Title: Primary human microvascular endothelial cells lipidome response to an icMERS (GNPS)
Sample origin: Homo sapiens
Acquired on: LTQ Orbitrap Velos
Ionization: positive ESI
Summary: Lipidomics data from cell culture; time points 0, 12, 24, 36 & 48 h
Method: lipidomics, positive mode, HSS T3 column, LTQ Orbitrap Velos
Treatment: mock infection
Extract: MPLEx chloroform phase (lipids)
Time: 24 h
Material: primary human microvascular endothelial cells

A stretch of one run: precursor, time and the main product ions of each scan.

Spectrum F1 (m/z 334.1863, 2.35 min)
317.198 100
316.120 60
289.262 58
101.038 57
149.053 48
109.123 48
157.156 43
292.132 41
167.165 38
125.081 34
111.102 34
169.218 34
141.185 33
165.162 26
123.037 25
131.122 23
85.122 21
290.243 16
187.093 14
198.190 13
263.243 10
115.069 9
298.246 8
271.929 8
256.999 8
274.070 7
127.131 6
296.062 6
276.206 6
89.124 5
137.105 4
145.161 4
164.154 4

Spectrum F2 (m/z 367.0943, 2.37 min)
309.010 100
340.161 34
349.237 25
307.271 9
293.165 6
332.360 4
350.231 4
237.202 4
305.240 3
169.200 3
209.262 3
321.143 3
247.215 2
123.065 2
163.118 2
345.867 2
185.200 2
269.230 2
261.225 2
207.155 2
313.368 2
337.126 2
297.275 1
221.256 1
178.227 1
199.058 1
239.209 1
295.257 1
267.144 1
223.034 1
253.300 1
124.017 1
153.188 1
165.072 1
197.226 1
263.314 1

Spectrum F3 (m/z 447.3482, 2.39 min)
289.127 100
141.142 86
307.122 42
85.113 34
431.248 23
429.232 21
99.137 20
430.250 17
148.936 8
411.423 7
386.986 6
385.189 4
389.088 4
401.161 4
349.249 3
225.139 3
184.224 2
265.160 2
111.075 2
402.323 2
403.020 2
367.164 2
187.240 2
383.055 2
223.079 2
384.156 2
412.420 2
415.092 2
327.361 2
290.095 2
272.254 2
241.064 1
285.923 1
322.865 1
159.042 1
126.142 1

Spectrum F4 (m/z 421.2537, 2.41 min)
403.065 100
404.165 59
376.293 47
337.241 33
333.133 30
377.189 27
361.218 24
359.103 22
267.166 22
155.077 21
362.981 18
375.280 17
342.227 14
344.322 13
301.063 12
358.085 11
253.249 11
323.038 11
385.270 10
279.230 10
298.204 10
283.095 10
291.175 9
262.926 8
178.798 8
163.065 8
261.041 8
327.174 7
127.141 7
317.256 7
242.284 7
289.128 7
300.342 6
174.828 6
386.437 6
273.209 5

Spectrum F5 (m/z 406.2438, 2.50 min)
389.146 100
276.273 46
388.256 46
371.284 29
113.105 29
343.196 19
156.999 19
285.342 18
111.123 18
123.092 17
361.233 15
342.272 15
325.227 13
99.134 12
346.215 11
251.129 10
297.257 9
189.187 9
216.105 9
307.080 9
141.116 8
231.210 7
348.081 7
355.270 7
274.226 7
364.359 7
209.125 7
93.034 7
370.232 6
183.113 6
101.092 6
319.393 6
86.093 6
316.016 6
379.265 6
329.282 6

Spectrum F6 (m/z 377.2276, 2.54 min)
359.126 100
360.297 31
332.284 22
257.129 20
314.093 17
341.276 16
317.078 15
331.246 14
279.100 13
333.156 12
313.178 10
247.226 10
111.105 9
169.163 9
233.257 8
204.057 7
190.137 6
189.159 6
181.099 6
334.948 6
149.117 6
223.252 6
303.219 5
126.092 5
318.167 5
319.280 5
183.181 4
123.079 4
194.159 4
255.305 4
214.250 4
289.203 3
297.007 3
244.157 3
157.149 3
165.904 3

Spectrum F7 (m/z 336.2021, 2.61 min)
318.389 100
115.062 53
301.167 40
319.244 40
97.074 31
294.331 23
263.008 18
192.182 17
95.126 14
291.212 14
276.121 12
123.053 12
141.173 11
171.119 10
273.281 10
229.201 10
274.219 8
161.162 8
183.130 8
177.965 8
216.273 7
285.216 7
205.188 6
279.159 6
222.236 6
138.931 6
113.107 6
321.162 5
206.189 5
220.176 5
182.173 4
116.154 4
248.245 4
125.169 4
257.061 3
121.156 3

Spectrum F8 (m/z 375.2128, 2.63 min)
357.260 100
358.098 40
340.310 23
339.357 18
312.199 17
270.222 16
327.130 9
256.187 8
297.219 8
315.278 8
285.134 7
277.169 7
306.357 7
329.236 7
295.228 6
333.109 6
263.249 6
231.101 6
298.176 6
331.185 5
295.946 5
170.181 5
330.209 5
287.295 5
139.171 5
213.180 4
359.195 4
338.347 4
181.183 4
255.186 4
312.855 4
317.202 4
250.223 4
221.092 4
205.169 4
274.956 3

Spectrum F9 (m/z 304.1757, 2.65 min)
287.305 100
286.207 27
269.189 18
173.130 15
185.129 11
259.127 11
263.097 8
241.182 8
276.264 8
220.229 7
123.072 7
258.166 7
268.283 5
174.179 5
125.074 4
225.188 4
183.209 4
109.075 4
195.872 3
141.113 3
165.952 3
270.105 3
107.133 3
236.848 2
66.961 2
229.066 2
240.292 2
113.096 2
165.191 2
170.108 2
193.175 2
277.275 2
287.916 2
163.139 2
222.183 1
133.108 1

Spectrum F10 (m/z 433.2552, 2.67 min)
416.268 100
415.208 64
424.784 42
424.113 21
387.224 17
389.358 13
321.088 10
127.164 10
398.215 10
377.132 10
342.262 10
336.400 9
375.196 9
397.265 8
279.171 7
330.941 6
370.326 6
149.036 6
371.206 6
403.005 6
401.338 6
369.064 6
332.267 6
356.250 5
202.166 5
194.875 5
345.052 4
213.127 4
266.254 4
252.262 4
289.153 4
275.187 4
160.186 4
303.073 4
268.258 4
304.269 4

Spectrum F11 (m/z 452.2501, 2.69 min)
434.365 100
435.304 36
407.306 29
444.392 27
420.264 14
322.109 8
396.214 8
441.154 8
113.146 8
417.137 8
408.395 7
351.313 6
368.430 6
334.067 6
123.132 6
415.977 5
345.280 5
372.277 5
424.311 5
159.195 5
348.250 5
421.131 5
332.269 4
400.402 4
354.114 4
388.192 4
280.170 4
266.128 4
153.174 3
217.919 3
350.428 3
358.778 3
315.788 3
293.263 3
375.126 3
376.129 3

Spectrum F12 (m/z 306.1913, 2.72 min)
289.151 100
288.281 94
271.162 32
251.107 16
260.248 12
243.268 10
246.187 9
250.239 7
274.214 6
261.217 6
169.144 6
278.280 6
262.277 5
177.936 4
199.199 4
225.042 4
183.196 4
159.207 4
265.176 4
185.240 4
196.248 4
223.006 3
193.240 3
156.182 3
139.156 3
208.102 3
184.058 3
222.076 3
189.114 3
220.242 3
264.225 3
173.076 3
215.256 3
249.025 3
229.285 3
179.111 2

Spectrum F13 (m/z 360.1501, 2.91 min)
342.171 100
343.206 77
325.240 21
314.795 16
260.140 15
304.051 14
160.099 7
283.136 7
274.277 7
297.335 6
123.154 6
285.348 6
242.226 6
307.071 6
316.072 6
328.177 5
299.294 5
305.034 5
332.354 5
197.168 4
171.087 4
183.188 4
167.192 4
300.226 3
133.153 3
195.198 3
241.219 3
208.805 3
262.209 3
302.248 2
287.183 2
95.106 2
109.119 2
263.302 2
290.179 2
244.257 2

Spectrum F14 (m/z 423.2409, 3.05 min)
405.287 100
414.661 76
406.272 30
415.413 19
387.320 12
377.277 11
367.319 7
323.290 6
393.361 6
365.335 5
363.352 5
395.399 5
321.343 5
379.421 4
123.149 4
199.011 4
311.247 3
179.209 3
317.329 3
359.125 3
325.351 3
195.213 3
153.160 3
335.362 3
293.156 2
361.338 2
391.448 2
113.129 2
349.292 2
155.142 2
240.231 2
388.272 2
392.710 2
372.324 2
265.224 2
97.133 2

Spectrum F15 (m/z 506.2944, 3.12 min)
489.274 100
497.761 58
471.160 56
376.225 38
157.070 33
123.043 28
455.198 22
439.267 18
431.053 17
443.436 16
115.062 15
169.078 15
113.052 13
461.347 13
450.402 13
111.078 13
137.110 12
215.128 11
109.114 10
141.039 9
125.118 9
262.197 9
476.243 8
139.074 7
379.247 7
432.187 7
155.124 7
498.527 7
487.403 7
245.210 7
183.089 7
318.158 7
460.276 7
375.272 6
185.125 6
453.260 6

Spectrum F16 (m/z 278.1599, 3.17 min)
260.152 100
243.100 87
215.065 70
261.174 53
115.044 42
204.200 31
143.101 23
125.158 22
187.181 14
99.091 14
101.052 13
242.234 13
169.196 12
241.057 10
201.168 8
183.197 8
232.213 7
97.068 7
220.094 6
236.182 6
203.129 5
246.249 5
179.181 4
219.174 4
173.208 4
163.132 4
155.191 3
113.139 3
228.011 3
98.074 3
222.109 3
135.101 3
227.239 3
139.172 3
134.052 3
233.211 3

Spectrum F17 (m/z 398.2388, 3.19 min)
363.067 100
380.242 100
381.257 88
389.846 48
329.157 32
353.226 31
160.182 25
295.182 24
335.270 13
99.084 10
97.113 10
355.296 8
141.118 7
178.871 6
352.341 6
366.289 5
310.219 5
347.291 5
367.394 5
301.302 5
111.119 5
321.309 5
101.139 5
324.214 4
131.144 4
363.997 4
169.190 4
125.096 4
293.358 4
354.178 4
342.102 3
268.139 3
273.175 3
296.237 3
333.233 3
211.196 3

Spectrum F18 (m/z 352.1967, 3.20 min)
334.240 100
113.091 27
289.194 20
335.314 20
97.104 19
317.262 17
99.064 17
222.121 16
101.069 14
123.108 14
111.113 13
131.105 12
121.163 10
204.148 9
115.154 8
316.326 6
306.302 6
171.072 6
264.249 5
278.275 5
260.186 5
141.142 5
271.212 4
262.784 4
324.357 4
139.124 4
125.155 4
298.863 4
137.123 4
255.267 4
169.122 3
300.984 3
292.230 3
83.111 3
164.154 3
240.142 3

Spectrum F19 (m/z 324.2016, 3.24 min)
306.244 100
289.148 33
307.167 16
279.288 14
288.308 12
278.274 12
316.287 11
292.251 11
123.140 4
265.311 4
236.277 4
266.189 4
264.309 4
290.137 3
293.143 3
180.165 3
260.244 3
194.166 3
181.196 3
179.201 2
99.137 2
111.138 2
101.118 2
280.298 2
249.256 2
282.261 2
187.087 2
256.862 2
157.136 2
202.103 2
255.222 2
283.143 2
125.105 2
262.290 2
154.103 1
196.093 1

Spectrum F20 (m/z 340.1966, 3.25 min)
322.284 100
266.274 35
308.258 17
323.254 15
199.162 11
304.225 10
265.226 10
243.247 8
294.330 8
177.188 7
151.131 7
221.013 7
107.128 6
169.060 6
122.155 6
295.230 6
154.148 6
166.204 6
136.132 5
82.957 5
152.183 5
298.307 5
135.120 4
111.083 4
133.171 4
211.228 4
276.320 4
98.119 4
149.149 4
280.308 4
110.150 4
153.126 4
192.155 3
227.071 3
321.294 3
289.228 3

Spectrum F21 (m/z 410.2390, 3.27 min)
392.353 100
391.364 22
393.259 21
123.167 16
374.418 15
347.251 12
329.262 10
97.126 10
365.306 8
375.277 7
113.046 7
99.113 6
295.215 6
131.094 6
157.063 5
373.263 5
141.166 5
125.052 5
115.156 5
350.333 5
181.186 5
378.381 4
334.340 4
171.118 4
101.088 4
364.355 3
121.120 3
111.105 3
165.217 3
336.365 3
137.143 3
177.200 3
294.332 2
359.316 2
351.403 2
169.148 2

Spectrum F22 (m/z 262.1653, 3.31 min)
217.139 100
227.054 11
245.127 11
244.132 6
127.091 3
185.133 2
97.117 2
234.243 2
113.129 2
99.068 2
216.086 1
111.151 1

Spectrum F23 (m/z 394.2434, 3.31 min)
376.314 100
377.221 55
318.187 38
375.351 15
99.048 11
123.151 9
209.101 9
97.048 9
358.349 9
385.657 9
359.242 8
331.288 8
348.295 7
157.118 7
125.101 7
308.246 7
362.167 6
113.143 6
153.177 6
349.198 6
292.295 6
343.241 5
137.043 5
121.143 5
165.130 4
111.096 4
109.122 4
141.109 4
127.134 4
336.320 3
155.081 3
115.139 3
170.860 3
95.092 3
139.181 3
334.380 3

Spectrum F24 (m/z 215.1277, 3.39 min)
97.074 100
123.058 50
197.097 50
198.112 18
121.107 16
155.104 15
157.129 14
95.075 14
181.058 13
187.177 10
183.157 10
169.178 9
179.120 9
180.205 7
159.127 7
99.105 6
156.196 5
109.082 5
115.097 5
173.196 4
127.119 4
125.085 4
168.194 4
141.057 4
139.139 3
131.069 2
165.073 2
56.966 2
163.121 2
171.125 2
140.140 2
158.139 2
100.133 2
113.127 2
167.154 2
116.016 1

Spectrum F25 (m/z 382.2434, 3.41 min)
364.417 100
365.311 23
347.269 22
350.319 16
346.334 15
337.368 8
319.311 8
354.252 7
113.013 7
289.132 7
285.902 7
97.073 5
338.288 5
298.193 5
307.373 5
360.369 5
369.032 4
177.089 4
179.106 4
363.446 4
197.078 4
329.277 4
168.175 4
144.182 4
164.028 3
309.263 3
107.125 3
159.171 3
263.226 3
326.988 3
269.277 3
285.194 3
194.232 3
255.289 3
295.238 3
336.411 3

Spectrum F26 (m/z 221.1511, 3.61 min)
203.133 100
99.062 100
179.128 21
149.066 21
165.171 17
163.110 15
193.122 13
161.160 13
175.133 12
133.164 10
177.139 8
151.158 6
123.144 5
137.156 4
147.167 3
145.144 3
125.123 3
89.106 2
204.223 2
189.147 2
121.153 2
119.151 2
191.245 2
143.117 1

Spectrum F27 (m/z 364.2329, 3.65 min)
346.286 100
347.312 20
308.178 12
292.200 6
329.227 6
280.258 5
123.138 5
328.319 5
332.196 4
355.698 4
113.081 4
97.079 4
306.243 3
304.336 3
318.273 3
111.131 2
319.352 2
139.128 2
107.127 2
203.127 2
310.201 2
157.110 2
171.074 2
141.122 2
303.267 2
313.345 2
149.133 2
217.197 2
179.176 2
290.323 2
95.114 2
336.297 2
169.103 2
137.118 1
246.234 1
268.298 1

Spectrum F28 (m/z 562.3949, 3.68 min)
187.140 100
376.262 62
171.161 30
545.339 12
544.388 3
553.856 3
392.240 2
527.287 1

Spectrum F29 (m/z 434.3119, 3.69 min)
417.273 100
416.280 63
376.264 21
399.306 19
426.203 13
350.330 10
415.415 10
123.048 7
402.292 7
383.148 7
412.838 5
377.358 5
398.334 5
99.081 5
209.228 4
304.214 4
371.376 4
332.369 3
292.118 3
389.314 3
404.142 3
101.127 3
360.213 3
155.178 3
392.312 3
388.314 3
139.138 3
141.073 3
127.141 3
374.208 3
111.150 3
210.186 2
227.133 2
195.177 2
406.151 2
373.007 2

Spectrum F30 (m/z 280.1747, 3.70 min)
149.023 100
150.027 97
262.181 42
137.096 32
262.223 25
149.060 24
150.062 23
190.108 20
262.148 20
245.224 20
220.169 20
138.100 18
194.164 15
162.129 15
204.182 14
167.986 14
150.136 13
207.860 13
211.053 13
140.860 13
157.964 11

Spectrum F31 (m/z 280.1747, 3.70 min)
206.066 100
145.068 48
263.154 48
262.197 37
205.107 36
89.021 25
150.053 17
151.028 16
149.054 15
207.091 8
261.225 7
248.220 6
222.245 6
245.271 5
220.184 4
234.294 4
244.195 3
123.013 3
119.106 3
252.112 3
224.228 2
238.211 2
180.194 2
196.090 2
133.127 2
152.070 2
221.184 2
265.327 1
219.231 1
139.182 1
146.190 1
208.177 1
223.137 1
164.157 1
232.074 1
175.228 1

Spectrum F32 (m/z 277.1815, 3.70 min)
221.118 100
165.055 19
149.060 7
193.123 6
249.146 5
203.119 4
235.170 4
135.081 3
221.151 3
137.060 3
109.101 2
175.112 2
259.133 2
219.139 2
177.092 2
149.024 2
259.166 2
137.096 1
123.080 1
194.118 1
217.087 1
217.160 1
189.128 1
249.186 1
189.091 1
203.143 1
259.203 1
201.128 1
179.107 1
151.076 1
151.112 1
231.139 1
159.117 1
163.076 1

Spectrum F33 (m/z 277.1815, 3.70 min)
221.127 100
259.186 72
203.064 17
249.181 9
149.101 9
235.136 9
217.184 7
219.168 7
231.131 7
260.152 7
165.089 6
137.109 5
193.246 4
155.185 4
201.144 3
241.273 3
205.108 3
189.211 3
177.186 3
161.186 3
181.177 2
163.129 2
207.146 2
245.188 2
199.179 2
277.181 2
135.145 2
179.129 2
151.173 2
191.234 2
183.192 1
215.247 1
139.139 1
157.106 1
167.171 1
173.170 1

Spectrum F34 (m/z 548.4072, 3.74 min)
171.149 100
172.153 66
173.156 14
377.264 5
376.260 3
173.129 2
156.139 2

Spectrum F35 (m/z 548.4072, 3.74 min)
171.109 100
172.151 78
173.139 31
377.299 22
376.294 14
531.409 12
530.560 6
154.169 4
393.356 3
155.171 2
392.353 1
378.380 1
529.715 1
488.356 1

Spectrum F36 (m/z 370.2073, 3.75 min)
353.172 100
352.205 33
265.079 22
177.104 18
310.233 17
314.135 9
296.175 8
133.134 8
238.141 7
221.167 7
286.113 7
338.286 6
105.038 6
309.282 5
89.069 5
237.210 4
312.084 4
335.291 4
106.140 4
236.131 4
198.197 3
197.117 3
361.688 3
252.207 3
179.128 3
195.200 3
295.210 3
250.293 2
313.206 2
137.077 2
182.136 2
251.185 2
223.043 2
114.074 2
254.179 2
264.242 2

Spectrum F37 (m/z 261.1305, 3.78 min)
243.130 100
215.169 43
233.240 29
139.022 24
203.248 16
219.208 13
231.219 9
187.126 9
205.236 9
201.234 9
197.182 9
177.219 8
244.117 8
189.200 6
161.116 4
225.169 4
135.092 4
190.140 4
137.037 4
226.139 4
191.137 4
175.173 3
113.987 3
165.210 3
109.144 3
151.092 3
125.138 2
227.116 2
175.991 2
147.165 2
82.937 2
142.093 2
141.183 2
230.174 2
174.015 1
170.056 1

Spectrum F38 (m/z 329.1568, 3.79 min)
255.151 100
197.087 58
183.077 29
252.994 26
137.054 25
181.140 18
269.216 14
251.102 13
195.114 13
123.112 10
311.295 10
139.070 9
239.170 7
211.093 6
247.038 5
138.097 5
165.149 4
95.107 4
175.006 3
213.161 3
237.264 3
125.097 3
241.212 3
177.078 3
270.972 3
312.293 2
122.128 2
297.257 2
299.179 2
254.269 2
80.032 2
179.152 1
221.239 1
256.027 1
207.215 1
223.248 1

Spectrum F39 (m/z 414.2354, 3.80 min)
397.277 100
356.187 53
353.233 51
396.277 46
295.166 32
281.147 31
354.288 26
223.201 20
339.211 20
255.167 18
357.221 16
309.225 16
282.199 15
297.166 14
355.290 14
325.298 14
221.170 13
239.189 13
381.170 12
296.178 11
195.075 11
197.154 11
395.290 11
340.346 10
133.106 10
237.151 9
265.166 9
181.151 9
382.239 8
311.236 8
301.122 7
283.255 7
167.077 7
298.230 6
313.194 6
225.036 6

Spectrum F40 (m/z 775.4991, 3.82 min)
399.245 100
398.242 60
400.248 58
